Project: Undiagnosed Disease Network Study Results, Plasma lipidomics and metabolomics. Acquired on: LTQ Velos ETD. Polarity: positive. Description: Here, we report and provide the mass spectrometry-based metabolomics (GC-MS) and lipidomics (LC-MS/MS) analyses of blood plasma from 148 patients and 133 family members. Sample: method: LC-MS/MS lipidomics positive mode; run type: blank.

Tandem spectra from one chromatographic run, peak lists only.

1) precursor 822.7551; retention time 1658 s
521.4894	5
523.4689	37
535.5056	26
537.4957	36
549.5474	61
550.7573	9
551.5411	100
563.5291	51
565.5160	16
577.5837	17
579.5695	5
591.5688	3
805.7881	11

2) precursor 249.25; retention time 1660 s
118.1197	29
132.1155	100
231.1199	11

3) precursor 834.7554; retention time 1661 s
535.5211	27
537.5627	31
547.5824	7
549.5461	42
561.6078	20
563.5468	100
575.5967	14
577.5756	17
589.6109	4
591.5966	3
817.8322	9

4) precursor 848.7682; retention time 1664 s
547.6391	4
549.5983	100
550.4914	3
551.5770	32
561.5999	11
563.5772	45
575.6544	62
577.5796	97
589.6224	13
591.6165	12
603.6228	22
831.2393	5
831.9021	21
848.7675	5

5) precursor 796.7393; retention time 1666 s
495.5008	6
509.5205	5
523.5067	100
537.5296	29
551.5195	54

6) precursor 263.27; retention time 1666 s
132.1385	100

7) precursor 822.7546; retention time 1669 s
521.4866	4
523.4808	21
535.5019	5
537.4917	12
549.5659	66
551.5009	100
563.5278	10
565.5316	5
577.5337	14
805.6932	6

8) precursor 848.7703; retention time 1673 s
547.5387	4
549.5161	54
551.5049	13
561.5064	3
563.5226	15
575.6096	36
577.5180	100
591.5576	3
603.5464	5
831.7662	10

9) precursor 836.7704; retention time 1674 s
535.5758	9
537.5683	84
549.5854	49
551.6132	36
563.6305	88
564.6916	6
565.5862	100
577.6118	56
579.6172	8
591.6349	15
819.8992	13

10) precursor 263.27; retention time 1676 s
132.1384	100

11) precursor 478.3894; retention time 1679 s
123.0750	4
169.0787	5
193.2098	4
197.2136	4
291.1743	5
293.1451	4
319.3691	4
337.3975	5
341.3335	6
348.3140	5
365.2785	7
375.2643	6
377.3660	5
378.9953	5
391.3651	6
393.3694	10
403.3037	4
404.3602	4
415.4209	6
416.3642	4
417.4740	9
418.3116	27
419.2578	28
420.3015	22
421.3632	21
433.1190	6
434.2529	7
435.3513	10
436.2350	5
437.2971	4
443.2673	19
459.4408	18
460.4076	100
461.3288	92
462.3877	5
469.5304	8

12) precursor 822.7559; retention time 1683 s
521.5059	4
523.5251	24
535.4886	8
537.5341	15
549.5325	68
550.7439	7
551.5435	100
563.5271	16
565.5688	6
577.5715	16
579.6017	4
804.8325	5
805.7712	9

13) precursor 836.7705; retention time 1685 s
535.5632	13
537.5400	58
549.5894	37
551.5565	56
563.6227	86
564.5202	3
565.5669	100
577.5836	39
579.5932	10
591.5846	9
593.5921	3
819.8644	10

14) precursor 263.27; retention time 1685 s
132.1385	100

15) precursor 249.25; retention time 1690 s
118.1605	27
132.1325	100
231.1347	11

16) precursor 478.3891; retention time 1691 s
123.0856	7
168.9704	4
251.0629	5
255.0944	4
265.2086	5
335.1655	5
337.2018	7
341.2858	9
347.2421	5
365.2222	6
375.3658	4
376.2962	6
391.1902	15
393.1332	12
394.1450	7
404.4318	7
415.2811	9
416.3206	5
417.3063	11
418.2445	30
419.2198	24
420.2666	16
421.2623	18
432.3962	7
433.3390	7
434.3628	12
435.4077	12
437.2025	6
442.3610	15
443.2470	24
450.3228	5
451.6891	5
459.5340	25
460.3332	84
461.2509	100
469.3185	13

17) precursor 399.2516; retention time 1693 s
98.9842	14
101.0961	17
125.0000	8
143.0107	27
199.0734	100
243.0993	4
296.2953	11
299.1625	14
353.3204	4
381.3170	6

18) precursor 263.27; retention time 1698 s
132.1385	100

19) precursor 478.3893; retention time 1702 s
277.2435	4
319.2967	4
321.2462	5
323.1542	5
337.3266	4
341.3841	4
347.3290	5
361.3086	4
363.1849	8
365.1598	9
377.1772	6
378.2225	5
379.2611	5
391.3677	6
392.3851	4
393.2563	13
405.2995	5
415.3242	7
417.3089	9
418.2581	27
419.1898	24
420.1509	14
421.2054	23
432.3234	4
433.2827	6
434.2655	7
435.2592	9
436.2148	4
437.1560	7
442.2998	10
443.2307	32
459.4203	18
460.3739	100
461.2779	95
469.2153	10
470.0677	8

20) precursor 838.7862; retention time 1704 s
537.5082	23
551.5144	56
565.4929	100
579.5325	23
593.5701	8

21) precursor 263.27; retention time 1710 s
132.1385	100

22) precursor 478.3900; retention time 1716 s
123.1076	4
251.1142	4
293.1285	4
295.1749	6
307.1829	4
321.2386	4
337.3369	7
341.1970	5
360.2865	5
365.1443	10
377.2185	5
378.3138	6
388.3275	4
389.2838	5
391.2904	11
393.1154	13
404.3573	5
405.3612	7
415.2446	4
417.4760	11
418.2154	24
419.1141	24
420.1382	20
421.2369	26
423.2816	4
425.1912	4
432.3627	5
433.2565	7
434.2713	9
435.2242	10
442.3303	11
443.2289	32
459.5400	19
460.3839	79
461.2656	100
462.3382	7

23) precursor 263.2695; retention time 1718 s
132.1385	100

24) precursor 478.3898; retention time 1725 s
123.1138	6
157.1172	7
321.2207	5
341.2715	5
348.3351	5
349.2775	5
360.2956	4
361.2513	9
364.3802	4
365.2316	5
375.2869	6
379.1375	7
390.2884	9
391.2098	11
393.2002	15
403.2809	4
405.3374	5
415.3559	6
417.3561	11
418.2084	29
419.1853	30
420.1691	17
421.2057	19
432.2612	9
433.3533	6
434.2693	5
435.4192	12
436.4288	6
437.2067	5
442.2841	12
443.2258	19
459.4970	21
460.3226	99
461.2574	100
462.1523	10
469.4858	16

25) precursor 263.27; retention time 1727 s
104.9921	3
132.1385	100

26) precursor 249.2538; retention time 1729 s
118.1075	29
132.1000	100
231.1295	11

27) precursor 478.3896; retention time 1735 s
123.1329	6
279.2270	7
307.1891	7
341.3275	6
347.2632	8
348.2506	6
364.3046	6
365.2880	8
377.1765	6
379.2742	9
390.3796	6
391.2421	13
393.1771	22
401.2428	8
404.1593	7
405.2349	6
406.4160	6
415.3066	7
417.3300	11
418.1797	34
419.1452	33
420.2770	22
421.1828	25
423.1222	6
432.4370	7
433.3742	8
434.2783	14
435.2292	6
436.2950	6
437.1322	7
442.4144	12
443.2129	24
459.5040	21
460.4328	100
461.3002	98
469.4424	7

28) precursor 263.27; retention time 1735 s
104.9923	4
132.1385	100

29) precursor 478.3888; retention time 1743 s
169.1642	6
265.1201	5
293.2473	6
305.2045	5
307.1926	5
337.3209	6
348.2556	5
349.1741	6
365.1535	9
379.2171	8
388.2470	6
390.2866	9
391.2568	15
393.1142	17
394.0797	8
396.1746	6
405.4106	6
415.3332	10
417.4295	9
418.2835	30
419.2394	32
420.2821	22
421.1919	16
432.4377	5
433.2402	5
434.2717	11
435.2800	9
436.2156	7
437.1090	7
442.3579	12
443.3412	22
459.4144	14
460.4090	100
461.3315	93
462.3182	9
469.3434	10

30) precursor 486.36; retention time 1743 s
101.0598	80
153.0858	68
153.9959	60
162.8261	68
181.1557	67
205.7701	70
283.2626	100
289.0401	75
354.2021	96
385.0710	73
445.5331	73

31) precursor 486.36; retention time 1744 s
283.3139	5
294.1057	4
301.3420	3
311.3534	5
324.1947	3
339.1992	5
354.3276	3
360.3489	3
398.4451	7
399.2709	100
400.2903	4
401.1883	14
409.1422	4
411.3762	4
412.3323	5
413.4709	3
426.1050	31
427.1664	6
428.2166	22
429.2252	4
441.2507	3
442.1411	4
443.1439	4
450.4016	7
451.3244	11
467.3221	4
468.3294	55
469.3079	68
477.7275	10

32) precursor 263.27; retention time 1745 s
104.9923	4
132.1385	100

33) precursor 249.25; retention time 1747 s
118.1263	27
132.1237	100
231.1591	11

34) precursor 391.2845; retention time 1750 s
99.1095	3
113.0948	38
114.1008	16
149.0194	100
150.0479	53
167.1092	24
168.0517	9
195.1958	5
261.1869	9
262.1347	20
279.2034	46
280.1765	95
307.0468	3
332.1599	14
333.2184	5
334.2482	5
335.2249	5
348.2355	3
350.2072	3
356.1488	4
357.1798	10
373.4145	9
374.3427	43
375.2226	25
384.3620	4

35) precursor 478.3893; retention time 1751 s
193.2252	5
293.1193	7
307.2392	7
309.2273	7
335.1396	5
337.1672	5
343.2544	5
347.2014	6
349.2520	5
363.1418	5
365.3011	7
390.0719	7
391.2062	11
393.1355	11
394.0622	9
404.2455	5
415.0341	9
416.2550	8
417.3506	10
418.2403	29
419.2289	28
420.2283	15
421.1950	21
432.4066	7
433.2755	8
434.2200	6
435.2505	10
436.2884	8
437.2342	6
442.3063	15
443.3038	20
460.4057	70
461.2681	100
462.1527	6
469.5517	13
470.5123	7

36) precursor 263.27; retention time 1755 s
104.9923	6
132.1385	100

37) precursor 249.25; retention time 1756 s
118.1059	29
132.1428	100
231.1501	10

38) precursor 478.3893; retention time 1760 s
123.1663	6
253.2314	6
283.2049	5
291.3030	7
293.2569	6
307.3043	6
347.1922	7
348.3368	6
351.3009	6
363.2724	6
365.2820	8
377.2846	7
379.3194	6
391.1914	9
393.1462	20
394.0502	7
404.4355	5
415.3054	10
417.3263	10
418.3242	29
419.2755	32
420.2670	21
421.1830	23
422.1178	5
432.4189	7
433.4276	7
434.3443	14
435.2754	15
437.1664	8
438.1478	5
442.2549	8
443.3191	17
459.3641	17
460.4382	100
461.3452	99
469.7182	20

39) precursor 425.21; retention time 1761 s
123.0566	7
181.1095	7
193.1071	6
209.1674	5
223.0907	7
233.1511	6
237.1528	9
239.2242	10
251.1401	9
253.2499	9
267.1750	10
279.1567	5
281.2075	7
293.2729	6
295.1685	15
307.0934	5
309.2513	9
311.2007	7
323.2106	8
325.2482	7
337.2278	15
340.2231	5
343.1772	5
351.1136	13
363.2231	6
365.1644	100
366.0938	10
367.1426	24
369.3048	5
379.2913	12
381.2596	7
383.3615	11
389.1708	11
406.4011	18
407.3013	79
408.3265	23

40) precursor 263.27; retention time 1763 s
104.9923	6
132.1385	100
